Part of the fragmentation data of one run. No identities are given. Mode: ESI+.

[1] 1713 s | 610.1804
149.0439, 19
167.0543, 4
184.0718, 2
221.0828, 30
225.0427, 2
239.0934, 15
266.9973, 5
281.0493, 16
285.0078, 35
299.0600, 22
344.9742, 7
355.0675, 100
400.9821, 13
415.0341, 11
418.9932, 6

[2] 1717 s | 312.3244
111.1256, 3
118.1119, 4
137.1100, 7
138.9725, 4
142.1282, 4
151.0563, 4
157.1601, 4
162.1698, 3
181.1078, 5
183.0575, 12
192.1402, 4
227.0887, 4
234.2411, 6
238.1552, 5
239.1871, 5
252.2246, 14
253.1149, 12
254.1308, 6
256.2308, 9
267.2332, 42
268.2442, 8
270.1898, 16
271.1173, 3
276.2885, 9
277.2159, 11
284.2534, 9
294.2696, 100
295.3037, 24

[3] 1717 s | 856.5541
184.0722, 71
207.9966, 3
305.9782, 4
463.2167, 2
465.2318, 7
485.2014, 13
769.4698, 100

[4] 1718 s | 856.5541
183.9723, 5
305.9600, 2
572.2362, 4
671.5433, 24
769.4902, 100
770.4548, 6
771.4602, 2
838.5699, 21

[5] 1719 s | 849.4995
219.2313, 21
269.2290, 9
293.2493, 16
311.3129, 13
315.1793, 8
350.2692, 31
385.2574, 100
387.3632, 9
465.2984, 11
483.4769, 9
534.2422, 9
565.2612, 9
568.3296, 35
603.5989, 10
621.6694, 10
661.6730, 9
664.5620, 24
675.5760, 9
695.6302, 10
762.6851, 21
775.5881, 9
786.6222, 59
789.7194, 12
790.6918, 12
791.6272, 9
805.7366, 8
831.5940, 89
832.5049, 11

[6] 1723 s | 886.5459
477.3618, 8
485.2912, 36
503.2058, 10
509.2678, 80
515.3700, 8
603.4087, 7
625.7104, 7
626.5808, 42
647.8368, 7
653.6890, 7
669.2739, 7
683.5920, 8
701.6504, 82
742.2330, 8
743.6722, 9
744.8431, 7
781.3054, 10
798.4700, 15
799.5964, 100
800.4680, 10
827.4440, 26
829.4896, 9
841.6674, 11
844.1953, 7
850.6639, 20
864.7539, 7
868.5881, 78
869.7152, 22

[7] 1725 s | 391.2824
113.0685, 35
148.9594, 100
166.9774, 20
233.0617, 6
260.9600, 21
279.1402, 94
289.2474, 3
373.3896, 4

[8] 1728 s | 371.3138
110.9770, 5
128.9862, 30
146.9893, 24
195.0040, 6
241.0870, 33
259.1561, 100
294.9904, 3
311.0641, 2
328.9929, 24
353.1053, 6
355.0746, 6

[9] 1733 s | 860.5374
207.9493, 11
576.3251, 4
578.4640, 4
653.6688, 14
657.6388, 12
674.8165, 7
675.6862, 100
688.5922, 3
693.6765, 3
719.6127, 10
755.7498, 5
761.1542, 3
762.6133, 16
773.5333, 78
774.4567, 3
797.6324, 4
800.5508, 2
801.5610, 21
802.5947, 4
803.8258, 4
810.8468, 2
817.7113, 3
824.5264, 2
825.5680, 3
842.6541, 62
843.6532, 15
844.4105, 2
851.4517, 3

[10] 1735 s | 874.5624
183.9757, 3
468.3452, 3
469.2900, 3
552.4620, 5
575.6301, 4
590.1403, 8
594.3746, 3
601.6005, 3
633.7347, 3
689.6519, 100
690.5776, 5
714.5389, 3
729.0880, 4
733.5120, 4
754.6750, 5
756.3149, 3
786.6526, 3
787.5459, 28
788.8063, 6
814.6234, 7
815.6604, 6
816.7251, 7
830.5693, 3
838.8993, 8
839.7108, 3
855.7354, 9
856.6335, 39
857.8066, 12

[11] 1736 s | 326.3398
107.0982, 3
123.1644, 3
163.1804, 11
170.2116, 3
173.2152, 2
174.9986, 17
178.8080, 4
183.1322, 4
212.1308, 3
214.1454, 3
245.1435, 2
248.8166, 4
250.1796, 4
251.0631, 100
253.2101, 3
257.3062, 2
266.1447, 3
267.1743, 5
270.2855, 3
280.3171, 7
281.2458, 27
284.3102, 20
285.0421, 2
290.3528, 12
291.3142, 7
298.3310, 4
308.2394, 46
309.2779, 29

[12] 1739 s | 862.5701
207.8848, 16
213.0889, 4
219.1554, 6
406.3162, 3
487.2032, 9
498.2935, 7
499.2520, 9
504.2704, 3
524.3395, 4
525.4183, 5
552.4161, 5
592.2708, 53
593.2610, 71
593.9485, 4
648.3911, 15
649.3828, 16
655.6917, 21
659.7032, 5
675.7916, 7
677.5696, 100
704.4246, 5
764.6741, 14
775.5741, 56
788.6758, 11
803.5793, 10
826.7073, 8
844.5784, 23
845.8053, 8

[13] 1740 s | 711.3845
184.0473, 5
344.1752, 5
357.4068, 5
398.3455, 5
415.3685, 5
448.4214, 6
454.2315, 6
493.5290, 6
517.3879, 6
526.4833, 9
596.4473, 7
602.5226, 5
613.6244, 15
617.3579, 11
630.5645, 10
637.5221, 18
647.7001, 8
648.5348, 14
651.4167, 43
652.4817, 6
653.4968, 100
654.4965, 8
666.8024, 15
667.8768, 5
692.7095, 10
693.6332, 57
694.6958, 9
702.9498, 6

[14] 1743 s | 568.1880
371.0669, 43
463.3936, 2
481.3201, 2
487.5037, 3
503.4181, 2
505.4950, 13
508.4950, 4
519.1476, 100
520.1926, 2
522.4437, 3
523.3743, 19
549.8204, 2
550.4749, 9
551.4155, 4

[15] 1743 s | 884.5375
124.9984, 4
153.9408, 4
167.9078, 4
184.0722, 21
248.8272, 3
260.0634, 3
402.2997, 4
465.2361, 6
480.6691, 3
494.5988, 4
513.2314, 14
550.0457, 4
628.9014, 3
638.0161, 4
797.4995, 100
822.6467, 4

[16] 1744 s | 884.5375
526.2116, 2
699.5934, 23
744.3894, 2
797.5332, 100
798.8007, 7
818.0966, 2
826.5182, 4
852.5759, 3
866.6810, 12
867.6593, 9

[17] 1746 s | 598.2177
357.0630, 2
371.1134, 10
372.0999, 10
373.0777, 27
505.0594, 7
520.2834, 10
521.1658, 100

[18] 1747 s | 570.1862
198.9824, 2
215.1347, 2
287.1849, 2
311.2825, 2
371.2164, 12
372.2118, 7
373.1665, 29
385.4369, 3
447.3616, 3
459.4379, 2
465.0775, 5
472.4388, 3
483.3082, 5
489.5366, 4
505.0381, 3
507.4489, 8
509.6121, 3
510.2549, 3
512.4263, 6
520.4243, 7
521.1603, 100
524.4879, 3
525.4184, 15
535.4224, 4
551.7048, 9
552.4713, 24
553.4788, 23
561.4551, 2

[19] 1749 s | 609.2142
193.0829, 9
261.2542, 10
267.3219, 13
353.2878, 9
393.1544, 11
416.8972, 10
450.1510, 11
479.4265, 22
493.2364, 15
501.4017, 10
510.4718, 14
521.2855, 12
522.5343, 9
528.5396, 10
532.2700, 10
533.3976, 18
543.2763, 13
545.5631, 19
548.5330, 12
549.4653, 26
551.6107, 21
553.4435, 16
563.5125, 62
564.5164, 43
565.5245, 12
590.4569, 44
591.4437, 100
592.4386, 59

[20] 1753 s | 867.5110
293.2849, 6
311.3004, 9
383.3868, 5
385.2841, 82
403.3067, 6
481.4858, 8
482.3602, 22
483.3871, 17
505.2787, 9
506.3074, 19
507.3250, 15
614.8462, 5
639.5143, 8
660.7700, 11
681.7384, 13
682.6877, 100
695.5928, 14
713.7003, 9
780.0681, 5
780.6971, 10
781.6746, 8
782.6527, 10
804.6600, 8
808.0165, 10
809.8767, 5
831.7245, 29
832.7054, 6
849.5889, 76

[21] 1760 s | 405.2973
83.0495, 5
99.0861, 49
113.0758, 43
127.0775, 28
141.1095, 39
148.9974, 32
155.1546, 10
167.0380, 7
233.1590, 16
247.0510, 72
251.2815, 8
261.0892, 75
265.1995, 35
275.1541, 100
279.1214, 13
289.1897, 31
293.1254, 13
303.0688, 8
307.2449, 16
317.2870, 5
329.1779, 6
342.2002, 16
345.2525, 6
347.3066, 10
359.1267, 6
360.2690, 7
387.2601, 54
388.2446, 11

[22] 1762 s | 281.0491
121.1410, 2
125.1210, 2
126.9994, 2
137.1837, 2
151.0581, 3
179.1516, 2
185.0519, 3
221.1204, 33
223.2833, 4
235.2973, 12
236.1682, 3
239.2754, 8
245.2537, 18
253.2069, 4
262.2209, 5
263.2475, 100
264.3009, 10

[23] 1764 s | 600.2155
313.3511, 4
359.1111, 4
372.2268, 4
373.1566, 21
374.1399, 11
375.1116, 19
453.4612, 2
479.3413, 3
506.3622, 2
507.0672, 8
522.1998, 15
523.1462, 100
524.3565, 4
537.2706, 6
555.4883, 5
581.5686, 3
582.5060, 7
583.4772, 10
591.6287, 5

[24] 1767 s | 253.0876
59.0805, 19
123.1149, 2
125.0632, 3
129.0745, 2
135.1510, 2
137.1034, 3
139.1263, 5
141.0932, 2
153.0387, 4
161.0563, 3
169.1068, 7
175.1310, 6
177.1590, 6
193.1378, 23
195.0128, 65
207.1901, 12
210.2067, 3
211.0245, 80
217.1734, 24
218.1429, 3
225.1746, 5
235.2681, 100
236.1786, 2

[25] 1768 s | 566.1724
184.0652, 21
223.0907, 3
253.1577, 4
281.0840, 4
283.2756, 3
299.0656, 5
313.2712, 4
371.1620, 7
372.0805, 23
380.2178, 4
433.0608, 3
447.4299, 4
460.4395, 4
463.4480, 5
468.4106, 4
469.5061, 3
481.1569, 4
485.5528, 7
503.4816, 25
505.6130, 6
506.4212, 5
520.9960, 34
521.6068, 15
530.4522, 4
531.7268, 6
547.4869, 13
548.5259, 100
549.7029, 12

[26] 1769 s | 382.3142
103.0175, 100
175.0551, 61
319.2596, 5
322.3728, 6
323.3470, 2
337.2369, 30
347.3299, 6
354.3613, 3
364.3339, 35
365.3904, 14

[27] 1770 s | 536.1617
147.0649, 5
149.0441, 57
167.0544, 13
221.0831, 13
223.0623, 10
225.0415, 3
239.0935, 6
281.0497, 77
299.0603, 100
326.9641, 6
341.0166, 10
344.9746, 21
355.0682, 3
359.0266, 15
415.0346, 46
503.1024, 3

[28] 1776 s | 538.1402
281.1248, 10
282.1315, 6
283.0551, 13
475.3410, 4
477.4436, 4
478.6962, 3
493.3424, 9
504.2616, 2
505.1600, 37
519.4220, 2
520.5654, 24
521.1860, 100

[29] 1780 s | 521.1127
169.1634, 4
207.0313, 7
222.9977, 22
281.0056, 51
282.0469, 7
283.1276, 7
297.0891, 22
299.0865, 19
341.2857, 3
348.3909, 3
366.4349, 41
367.3283, 6
390.4288, 4
420.4047, 3
460.5066, 4
461.3518, 11
462.7051, 9
463.4901, 9
475.3264, 19
476.3680, 11
477.3680, 4
478.3678, 6
484.4709, 3
485.5749, 4
502.4878, 88
503.3250, 100
504.2545, 12
505.0834, 26

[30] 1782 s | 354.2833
103.0536, 100
175.0585, 79
267.0879, 2
309.2744, 5
336.2454, 11
337.2055, 33

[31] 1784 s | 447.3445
85.1187, 17
99.0688, 20
141.0618, 57
149.0027, 7
287.3341, 2
289.0611, 100
289.9420, 2
307.1923, 45
319.1861, 2
335.1323, 2
341.2036, 2
342.9790, 6
363.2321, 2
373.3212, 3
384.3127, 7
387.2993, 4
389.1652, 4
391.2271, 4
402.4246, 3
403.3630, 3
411.2935, 3
415.3714, 2
428.7307, 2
429.3704, 23
430.2836, 7
431.1335, 65

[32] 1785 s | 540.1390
185.1906, 8
235.2637, 8
255.1101, 8
256.1731, 6
282.1483, 6
283.1222, 11
284.0827, 11
285.1745, 5
340.4153, 12
393.3759, 10
407.4276, 5
435.3953, 11
455.1831, 7
459.4930, 18
464.3664, 6
466.0768, 5
476.8164, 16
477.4355, 56
479.4179, 21
480.1487, 8
482.4735, 10
494.4686, 8
495.4033, 55
504.4563, 9
507.1343, 41
521.3559, 26
522.5481, 89
523.2917, 100

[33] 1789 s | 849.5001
237.1671, 5
291.0853, 8
367.2061, 6
385.2899, 35
387.3266, 7
409.2159, 7
471.2694, 6
565.5410, 8
619.5446, 6
621.4924, 10
631.4127, 7
639.5758, 5
649.5720, 6
664.6115, 6
695.6399, 10
708.5251, 8
748.6306, 7
749.5665, 6
762.4166, 11
763.9150, 5
772.6113, 8
775.6123, 6
786.7521, 8
813.6659, 9
814.8602, 6
817.5184, 5
831.6357, 100
832.7374, 8

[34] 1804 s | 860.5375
208.0006, 8
382.2807, 2
507.2708, 2
524.2174, 2
579.4738, 2
653.6907, 16
673.6558, 4
675.5020, 100
676.2268, 9
693.5677, 4
703.3435, 2
719.5493, 3
720.6187, 4
754.6519, 3
762.6581, 9
771.7812, 3
773.5204, 73
774.4651, 6
779.9279, 2
788.7462, 3
800.5446, 3
801.5967, 7
814.7557, 2
824.6045, 10
828.6705, 3
842.0619, 6
842.7811, 50
843.8009, 12

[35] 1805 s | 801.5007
184.0540, 11
293.1989, 8
311.2677, 6
337.2448, 87
385.3614, 30
421.3853, 4
465.3601, 8
555.5264, 8
573.5611, 10
591.5216, 5
607.5822, 4
616.6436, 10
643.5333, 6
647.6025, 10
660.6068, 7
697.6229, 7
703.5720, 5
709.5525, 14
727.6116, 22
728.6437, 4
741.5734, 9
742.6809, 7
743.5956, 7
745.5751, 6
758.6190, 4
765.7406, 7
783.5864, 100
784.5737, 7

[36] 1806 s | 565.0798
195.0556, 2
277.3290, 2
281.1121, 3
281.7865, 3
309.2509, 2
325.3047, 3
337.4120, 3
371.1140, 100
371.8079, 3
419.2549, 2
422.3934, 2
429.3372, 3
461.5609, 2
465.3202, 3
490.5013, 2
502.5232, 3
505.2472, 12
506.3017, 4
507.5381, 6
519.3765, 5
520.4810, 2
521.6352, 4
528.6894, 2
529.5561, 3
531.4677, 3
546.7084, 28
547.4919, 29
548.3990, 11

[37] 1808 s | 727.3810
295.1039, 2
309.1769, 3
353.4176, 2
409.1890, 2
418.4943, 2
551.2683, 2
586.5543, 2
595.0410, 2
597.4146, 3
607.5936, 8
628.9333, 2
629.5801, 41
640.0863, 4
653.5110, 7
654.3895, 51
664.5594, 8
667.5599, 9
669.3914, 100
670.3103, 4
671.5256, 4
681.7478, 2
691.6625, 3
709.5544, 24
718.4760, 3

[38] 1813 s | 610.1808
149.0439, 16
167.0545, 3
184.0724, 2
221.0829, 30
225.0413, 2
239.0934, 14
266.9985, 4
281.0498, 15
285.0081, 29
299.0602, 18
344.9743, 5
355.0679, 100
400.9826, 11
415.0343, 9
418.9932, 7

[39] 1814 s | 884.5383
90.0952, 5
124.9367, 16
142.9471, 10
184.0721, 34
195.1750, 5
276.2007, 5
349.2323, 6
383.7692, 6
423.2995, 5
465.2333, 42
513.2313, 65
518.1273, 5
520.3862, 5
575.4434, 6
693.7286, 5
797.4998, 100
824.9919, 6
837.2879, 6

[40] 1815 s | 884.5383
351.2805, 2
699.6440, 12
797.5758, 100
798.5687, 6
825.6057, 2
848.6788, 3
866.7335, 18
867.6583, 2

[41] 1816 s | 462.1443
341.2144, 2
399.1774, 7
402.2557, 3
417.2744, 11
443.3491, 3
445.0317, 100
445.9461, 3

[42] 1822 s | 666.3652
215.1420, 4
223.0507, 8
271.2045, 9
279.1133, 14
335.1755, 12
433.1519, 11
453.1207, 14
454.1244, 3
509.1825, 49
510.1859, 12
565.2455, 13
566.2484, 4
621.3071, 100
622.3105, 35

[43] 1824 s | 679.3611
184.0284, 8
323.2534, 6
345.3091, 7
404.3944, 6
435.3521, 13
494.4267, 8
522.2701, 8
535.3187, 7
543.4518, 6
562.6173, 6
578.7607, 6
581.6806, 17
594.5031, 12
603.0839, 6
603.8063, 10
605.3636, 21
606.3986, 100
616.4562, 23
619.6758, 7
620.6889, 13
621.4513, 44
622.4667, 10
623.3811, 12
624.2148, 7
633.6270, 10
634.6636, 15
661.4517, 88
662.5092, 41

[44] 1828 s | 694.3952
184.1577, 5
307.2666, 4
311.3321, 4
337.3151, 6
457.4418, 4
509.4264, 7
550.6230, 5
551.6536, 27
559.6486, 4
561.1959, 5
579.6747, 6
595.6696, 5
613.5895, 8
614.5669, 4
619.4857, 6
621.3504, 100
622.3431, 15
631.5705, 18
633.6716, 8
634.6034, 5
636.6122, 6
646.1402, 4
648.5206, 4
649.5895, 9
661.7932, 4
675.6177, 14
676.5687, 29
677.4470, 17

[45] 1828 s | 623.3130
147.1162, 6
148.1194, 3
189.1627, 2
190.1662, 2
223.0508, 2
224.0539, 1
239.0457, 2
240.0491, 1
244.9963, 5
246.0002, 1
279.1137, 1
280.1166, 1
295.1082, 2
296.1116, 2
321.0272, 2
322.0305, 2
352.1741, 1
377.0900, 5
378.0932, 5
379.0952, 1
433.1519, 25
434.1558, 43
435.1581, 14
454.1237, 1
510.1856, 2
566.2489, 2
623.3139, 100

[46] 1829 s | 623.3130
239.0721, 5
279.1559, 4
280.1320, 4
295.1425, 5
296.1094, 4
321.0950, 6
351.2258, 5
352.2279, 8
377.1529, 12
378.1421, 10
433.2357, 68
434.2159, 100
435.1999, 22
454.1956, 8
509.2819, 6
510.2690, 16
511.2818, 5
566.3610, 22
567.3118, 6

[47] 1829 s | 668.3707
272.2063, 3
273.2128, 2
279.1126, 4
280.1176, 4
335.1754, 3
336.1783, 5
337.1819, 3
434.1566, 3
454.1202, 3
455.1265, 3
509.1844, 2
510.1843, 15
511.1885, 25
566.2463, 4
567.2520, 9
622.3117, 12
623.3126, 100

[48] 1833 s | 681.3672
205.1578, 4
262.2624, 4
305.2623, 3
397.3274, 3
409.2585, 3
425.4273, 3
449.2900, 3
496.4804, 5
500.5949, 6
501.5622, 5
527.5412, 3
533.4355, 3
539.5493, 3
596.0587, 4
601.5211, 4
621.3900, 37
622.4224, 100
623.5374, 8
625.2667, 3
635.2062, 4
635.9615, 5
636.5724, 3
639.3047, 12
646.3802, 3
662.7502, 12
663.5096, 20
664.4449, 5
672.2795, 3

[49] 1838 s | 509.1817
223.1381, 16
279.1805, 10
297.2173, 2
397.1578, 6
453.2034, 100
453.9722, 7

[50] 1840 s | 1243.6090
283.9616, 8
336.2318, 2
510.3933, 8
565.5193, 2
621.4800, 82
622.3915, 100
623.4900, 64
643.5305, 7
756.8534, 10
774.5918, 6
861.7458, 9
947.3479, 8
1055.6655, 6
1080.6125, 5
1139.9078, 4
1158.3250, 4
1185.3354, 8
1187.4158, 9
1199.2512, 4
1213.3163, 7
1225.6235, 7
1226.4259, 13

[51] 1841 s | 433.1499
215.0895, 8
222.9828, 7
244.9456, 10
279.0800, 21
320.9655, 28
335.1651, 3
377.0640, 100
377.9100, 2

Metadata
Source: Mus musculus
Acquired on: LTQ Orbitrap Velos Pro
Time: 4 days
Material: lung
Method: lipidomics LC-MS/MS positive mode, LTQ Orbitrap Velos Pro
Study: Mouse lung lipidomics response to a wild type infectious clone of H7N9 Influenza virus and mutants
